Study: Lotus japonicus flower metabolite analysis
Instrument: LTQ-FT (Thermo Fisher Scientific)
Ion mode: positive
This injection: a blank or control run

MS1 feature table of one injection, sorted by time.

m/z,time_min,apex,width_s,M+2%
392.288,5.09,3.0e3,5,-
437.346,5.10,1.8e3,3,-
1221.996,5.12,8.4e3,7,-
324.209,5.13,7.1e3,3,-
1321.985,5.16,1.0e4,13,-
1122.000,5.16,3.2e3,8,-
392.288,5.18,2.9e3,7,-
391.284,5.21,1.2e4,1559,-
436.342,5.22,6.7e3,712,-
294.259,5.24,4.6e3,4,-
266.228,5.27,4.4e3,12,-
252.217,5.29,4.9e4,50,-
271.188,5.31,1.3e4,3,-
294.264,5.32,9.5e4,224,-
207.159,5.34,7.6e4,3,-
249.206,5.37,8.5e4,148,-
224.186,5.37,1.5e4,122,-
266.233,5.41,1.1e5,178,-
1121.999,5.42,3.7e3,3,-
279.154,5.43,6.4e3,3,-
1221.994,5.43,3.9e3,6,-
229.144,5.45,1.8e4,3,-
437.346,5.48,2.3e3,3,-
279.156,5.52,4.1e3,3,-
392.288,5.55,2.8e3,15,-
1122.011,5.56,6.0e3,3,-
295.267,5.57,1.5e4,132,-
1321.986,5.62,5.3e3,16,-
266.228,5.65,5.3e3,101,-
229.143,5.65,3.0e3,10,-
1221.997,5.68,4.3e3,8,-
271.187,5.71,1.6e4,3,-
1321.993,5.72,6.1e3,3,-
271.188,5.76,1.5e4,3,-
1121.999,5.78,2.4e3,4,-
322.295,5.80,7.8e3,160,-
1221.986,5.82,5.5e3,3,-
324.207,5.85,1.9e3,3,-
246.170,5.85,1.7e3,3,-
253.221,5.91,6.3e3,5,-
249.202,5.96,3.0e3,19,-
1221.997,5.97,3.6e3,4,-
229.143,6.10,1.5e4,3,-
207.159,6.12,7.2e4,3,-
1221.988,6.14,5.4e3,4,-
229.143,6.17,1.6e4,3,-
207.157,6.22,5.7e4,3,-
1321.993,6.28,3.8e3,3,-
1221.987,6.29,6.9e3,3,-
246.170,6.38,1.2e4,4,-
279.159,6.40,7.1e3,4,-
271.187,6.43,1.1e4,3,-
207.158,6.49,6.4e4,3,-
437.345,6.49,2.0e3,8,-
277.140,6.49,1.9e3,4,-
1321.977,6.50,5.7e3,6,-
1121.999,6.50,4.2e3,2,-
229.145,6.53,1.0e4,4,-
271.186,6.55,9.1e3,3,-
229.145,6.59,1.3e4,3,-
1121.998,6.67,2.6e3,6,-
207.160,6.69,7.7e4,3,-
1221.988,6.72,4.7e3,12,-
324.207,6.72,2.1e3,11,-
249.202,6.74,2.4e3,13,-
229.143,6.74,2.0e3,6,-
1222.070,6.76,4.1e3,4,-
207.161,6.81,6.9e4,3,-
1321.984,6.83,2.3e3,11,-
1121.991,6.87,3.2e3,4,-
249.202,6.89,1.9e3,5,-
229.142,6.93,1.1e4,3,-
1321.995,6.95,3.1e3,2,-
249.202,7.04,1.8e3,7,-
266.228,7.10,3.3e3,12,-
324.207,7.10,2.2e3,7,-
229.143,7.11,1.6e4,3,-
252.217,7.14,3.5e4,184,-
280.248,7.16,4.6e3,255,-
1221.988,7.17,5.2e3,9,-
271.188,7.18,4.6e3,22,-
229.142,7.19,2.0e4,3,-
253.219,7.19,9.2e3,3,-
392.288,7.22,3.0e3,45,-
224.186,7.28,1.2e4,7,-
253.221,7.34,8.6e3,2,-
229.145,7.37,1.5e4,2,-
224.186,7.38,1.4e4,15,-
249.202,7.38,2.8e3,5,-
1221.990,7.40,6.8e3,2,-
1421.975,7.40,4.1e3,4,-
1122.002,7.43,2.7e3,4,-
253.221,7.44,7.8e3,3,-
207.160,7.49,6.4e4,4,-
324.207,7.50,2.6e3,8,-
249.202,7.52,1.8e3,7,-
266.228,7.54,3.2e3,27,-
246.170,7.60,1.8e3,24,-
229.142,7.65,1.3e4,3,-
1221.995,7.65,3.2e3,11,-
324.206,7.66,5.9e3,4,-
1122.001,7.71,2.6e3,5,-
1321.991,7.73,3.5e3,2,-
294.259,7.73,2.9e3,4,-
1421.971,7.75,3.1e3,4,-
271.190,7.79,6.4e3,3,-
207.160,7.81,3.8e4,2,-
1321.982,7.86,2.5e3,10,-
224.187,7.89,1.1e5,3,-
266.228,8.01,3.2e3,15,-
271.187,8.02,6.9e3,3,-
1221.992,8.02,3.8e3,3,-
271.188,8.07,1.1e4,4,-
207.159,8.16,4.6e4,3,-
1121.999,8.18,2.9e3,15,-
271.188,8.19,1.0e4,5,-
1321.982,8.19,3.0e3,5,-
324.207,8.21,7.6e3,3,-
1221.986,8.21,3.4e3,3,-
271.189,8.39,8.4e3,3,-
1221.992,8.41,4.1e3,8,-
324.209,8.44,7.2e3,5,-
277.140,8.56,2.0e3,4,-
1421.989,8.61,1.8e3,5,-
229.143,8.62,1.3e4,3,-
1221.995,8.62,3.5e3,4,-
249.202,8.64,2.1e3,7,-
324.207,8.71,1.7e3,4,-
287.056,8.88,5.0e3,3,-
253.221,8.90,6.5e3,3,-
1321.985,8.92,4.6e3,3,-
437.346,8.94,1.8e3,38,-
207.161,9.01,5.0e4,4,-
1321.995,9.01,2.4e3,4,-
1121.999,9.01,2.4e3,19,-
229.145,9.10,1.4e4,4,-
266.228,9.12,2.3e3,22,-
277.139,9.14,2.2e3,5,-
229.142,9.32,1.2e4,3,-
266.228,9.34,2.1e3,33,-
207.159,9.37,5.4e4,3,-
229.141,9.41,9.6e3,3,-
1321.982,9.41,3.1e3,5,-
1221.991,9.51,4.6e3,5,-
1321.980,9.53,2.6e3,2,-
207.160,9.60,4.1e4,3,-
229.144,9.64,1.3e4,6,-
271.187,9.70,7.9e3,3,-
1221.991,9.72,3.4e3,5,-
207.161,9.76,4.8e4,3,-
271.190,9.76,9.1e3,2,-
279.161,9.76,4.3e3,3,-
271.186,9.81,8.0e3,2,-
207.158,9.91,4.5e4,3,-
207.160,9.96,5.4e4,3,-
271.189,9.96,7.5e3,3,-
253.220,9.96,5.8e3,3,-
277.140,10.00,4.3e3,6,-
271.190,10.04,1.0e4,3,-
1221.993,10.04,3.7e3,5,-
207.160,10.09,4.3e4,4,-
279.157,10.09,3.9e3,2,-
271.189,10.21,9.8e3,3,-
1321.983,10.22,2.7e3,3,-
246.169,10.24,8.9e3,4,-
207.160,10.26,5.5e4,3,-
1122.001,10.30,2.2e3,4,-
266.228,10.30,1.7e3,6,-
246.169,10.32,6.5e3,4,-
279.158,10.34,4.2e3,2,-
1221.994,10.34,2.9e3,12,-
279.158,10.44,4.4e3,4,-
1221.993,10.44,2.2e3,7,-
294.259,10.48,1.9e3,6,-
271.189,10.50,9.7e3,6,-
207.159,10.52,5.3e4,5,-
246.168,10.54,8.1e3,5,-
1222.001,10.58,3.6e3,7,-
229.146,10.71,1.2e4,3,-
1321.987,10.71,3.3e3,8,-
1121.997,10.71,3.0e3,7,-
246.169,10.74,7.0e3,3,-
1221.982,10.76,3.1e3,2,-
324.208,10.78,7.4e3,3,-
229.141,10.81,1.2e4,3,-
324.208,10.83,7.6e3,3,-
437.346,10.94,2.2e3,28,-
229.143,10.98,1.2e4,3,-
1221.989,11.00,3.2e3,2,-
229.144,11.03,1.2e4,3,-
1221.989,11.26,3.2e3,4,-
324.207,11.31,7.0e3,3,-
279.158,11.48,4.0e3,4,-
271.189,11.55,7.9e3,3,-
1321.988,11.57,3.0e3,7,-
1221.989,11.57,2.6e3,3,-
324.209,11.72,5.1e3,3,-
1221.990,11.76,1.8e3,3,-
294.259,11.76,2.5e3,5,-
207.159,11.80,7.2e3,27,-
1221.990,11.83,2.1e3,7,-
253.221,11.87,8.0e3,3,-
246.172,11.92,6.0e3,3,-
1121.999,11.99,2.4e3,6,-
324.205,12.11,8.1e3,4,-
1321.996,12.24,2.7e3,5,-
437.346,12.27,1.8e3,37,-
1221.989,12.38,2.2e3,3,-
207.158,12.58,3.6e4,4,-
1221.996,12.58,2.4e3,10,-
294.259,12.58,2.8e3,9,-
1321.986,12.60,2.7e3,4,-
312.942,12.66,2.2e3,6,-
253.220,12.72,7.6e3,3,-
224.186,12.72,7.8e3,111,-
271.189,12.75,7.8e3,3,-
437.345,12.83,1.8e3,10,-
324.208,12.85,5.1e3,3,-
271.187,12.87,7.6e3,3,-
294.259,12.87,2.6e3,7,-
271.187,13.01,9.9e3,4,-
207.158,13.03,4.1e4,6,-
280.248,13.03,3.9e3,17,-
324.207,13.07,1.7e3,12,-
246.170,13.13,7.1e3,5,-
1122.001,13.17,1.8e3,12,-
271.187,13.24,1.0e4,5,-
250.208,13.30,1.3e4,4,-
253.220,13.30,4.9e3,5,-
229.141,13.50,8.9e3,4,-
271.188,13.50,2.1e3,54,-
392.288,13.56,2.4e3,52,-
1222.000,13.60,2.6e3,6,-
437.346,13.60,1.9e3,32,-
294.259,13.64,2.6e3,17,-
207.159,13.72,4.1e4,4,-
324.209,13.84,6.0e3,2,-
280.249,13.91,4.9e3,6,-
1221.991,13.93,2.3e3,6,-
324.209,14.23,6.8e3,5,-
207.158,14.27,3.8e4,3,-
294.259,14.29,3.0e3,6,-
229.143,14.43,9.7e3,5,-
324.206,14.43,6.5e3,3,-
224.012,14.43,1.8e3,6,-
224.186,14.45,7.0e3,45,-
207.157,14.58,3.7e4,4,-
266.228,14.62,1.7e3,16,-
271.188,14.66,2.0e3,30,-
1221.990,14.75,1.9e3,7,-
250.208,14.78,1.2e4,4,-
253.219,14.82,6.1e3,3,-
280.248,14.98,2.6e3,26,-
392.288,15.02,2.2e3,24,-
1121.996,15.06,2.3e3,7,-
324.209,15.14,5.9e3,4,-
224.186,15.18,5.3e4,3,-
253.220,15.18,2.0e3,26,-
271.190,15.34,1.0e4,2,-
207.161,15.40,3.9e4,3,-
437.345,15.40,1.8e3,31,-
250.209,15.41,1.0e4,4,-
392.288,15.42,2.0e3,14,-
324.207,15.45,5.8e3,2,-
1321.993,15.56,2.4e3,4,-
253.220,15.56,2.5e3,17,-
207.160,15.73,3.9e4,3,-
280.248,15.77,2.4e3,88,-
207.160,16.00,3.9e4,3,-
207.157,16.18,4.6e4,4,-
1122.000,16.18,3.5e3,4,-
1222.000,16.18,2.4e3,4,-
294.259,16.18,2.8e3,19,-
271.189,16.28,1.1e4,4,-
271.188,16.34,9.4e3,4,-
229.144,16.34,7.2e3,5,-
207.157,16.46,3.8e4,4,-
271.189,16.46,7.0e3,4,-
392.288,16.58,2.2e3,76,-
207.159,16.60,3.7e4,4,-
279.160,16.62,3.2e3,4,-
271.190,16.65,9.6e3,6,-
294.259,16.67,2.6e3,8,-
1221.994,16.68,3.2e3,6,-
1122.001,16.68,2.0e3,5,-
253.220,16.70,2.4e3,65,-
324.207,16.76,2.2e3,28,-
437.346,16.80,1.9e3,5,-
1121.998,16.81,2.7e3,5,-
271.187,16.90,8.2e3,3,-
207.158,16.99,4.0e4,3,-
207.159,17.05,3.9e4,3,-
280.248,17.08,1.9e3,23,-
207.159,17.12,4.4e4,3,-
271.190,17.22,7.5e3,3,-
240.181,17.26,7.0e4,3,-
207.159,17.31,3.9e4,3,-
266.228,17.36,1.7e3,11,-
224.188,17.43,4.7e4,3,-
324.205,17.46,4.7e3,3,-
241.186,17.55,1.1e4,3,-
271.190,17.55,7.3e3,3,-
207.160,17.69,3.4e4,3,-
271.187,17.74,9.7e3,3,-
212.149,17.77,4.2e3,17,-
324.207,17.80,5.9e3,3,-
271.190,17.82,8.8e3,3,-
207.161,18.00,3.4e4,3,-
217.106,18.00,1.3e4,3,-
253.222,18.05,7.2e3,3,-
271.187,18.07,8.1e3,3,-
217.104,18.15,2.1e4,3,-
324.207,18.15,4.2e3,3,-
1121.995,18.15,1.9e3,9,-
212.149,18.26,2.8e3,11,-
241.183,18.32,1.3e4,3,-
224.186,18.34,5.9e4,3,-
250.209,18.39,9.2e3,4,-
217.106,18.41,2.4e4,3,-
240.180,18.44,9.1e4,3,-
1221.988,18.44,1.9e3,3,-
253.221,18.46,5.7e3,3,-
392.288,18.46,2.2e3,93,-
212.148,18.49,3.9e4,3,-
217.103,18.49,1.9e4,3,-
294.259,18.50,2.1e3,5,-
217.104,18.55,2.3e4,3,-
324.209,18.60,4.6e3,3,-
217.105,18.65,1.9e4,3,-
207.158,18.72,4.4e4,3,-
322.295,18.79,3.3e3,222,-
207.161,18.96,3.7e4,4,-
217.106,18.96,1.6e4,4,-
392.288,19.14,2.1e3,45,-
271.187,19.16,9.1e3,4,-
253.221,19.16,6.6e3,4,-
217.104,19.18,1.4e4,4,-
240.181,19.24,5.3e4,3,-
217.104,19.31,1.8e4,3,-
207.159,19.36,3.7e4,4,-
207.160,19.50,3.4e4,4,-
280.248,19.50,2.7e3,35,-
324.208,19.52,5.3e3,4,-
271.186,19.54,1.1e4,4,-
207.161,19.58,3.5e4,4,-
294.259,19.70,2.5e3,6,-
271.187,19.74,9.6e3,3,-
217.105,19.76,1.5e4,3,-
271.189,19.90,9.1e3,4,-
271.186,20.01,1.0e4,4,-
212.147,20.13,1.3e4,4,-
324.208,20.13,4.7e3,4,-
207.158,20.17,3.0e4,4,-
279.157,20.17,2.6e3,4,-
436.342,20.20,4.8e3,165,-
392.288,20.20,2.4e3,89,-
1222.000,20.24,2.2e3,4,-
1121.993,20.24,2.0e3,3,-
294.259,20.26,2.4e3,13,-
324.208,20.38,5.4e3,6,-
279.160,20.38,2.9e3,4,-
324.207,20.51,6.7e3,3,-
324.206,20.57,6.4e3,5,-
253.220,20.64,2.7e3,2,-
250.210,20.72,1.1e4,3,-
324.208,20.72,6.4e3,3,-
285.206,20.78,3.3e4,4,-
284.202,20.80,6.5e3,15,-
285.210,20.83,1.8e4,25,-
207.161,20.84,4.5e4,3,-
240.153,20.85,1.5e4,4,-
256.175,20.86,4.3e4,22,-
239.149,20.86,2.0e4,20,-
284.207,20.87,1.3e5,27,-
257.177,20.96,2.6e4,3,-
322.295,21.06,2.2e3,13,-
253.221,21.12,4.8e3,2,-
240.180,21.17,2.0e4,3,-
284.202,21.20,4.9e3,26,-
261.132,21.30,2.9e4,3,-
240.180,21.49,2.2e4,3,-
271.189,21.49,7.6e3,3,-
392.288,21.57,2.3e3,39,-
324.207,21.63,6.4e3,3,-
207.157,21.67,4.1e4,3,-
294.259,21.75,1.8e3,4,-
324.209,21.76,4.2e3,3,-
240.180,21.78,2.3e4,4,-
257.181,21.85,7.2e3,3,-
240.182,21.86,2.2e4,3,-
239.148,21.88,1.8e4,3,-
207.159,21.90,4.0e4,3,-
240.180,21.96,2.5e4,3,-
207.158,21.98,3.8e4,3,-
284.200,22.01,9.5e4,3,-
207.157,22.05,4.2e4,3,-
253.221,22.05,4.1e3,3,-
207.159,22.10,3.0e4,3,-
294.259,22.15,2.4e3,4,-
280.248,22.18,2.0e3,56,-
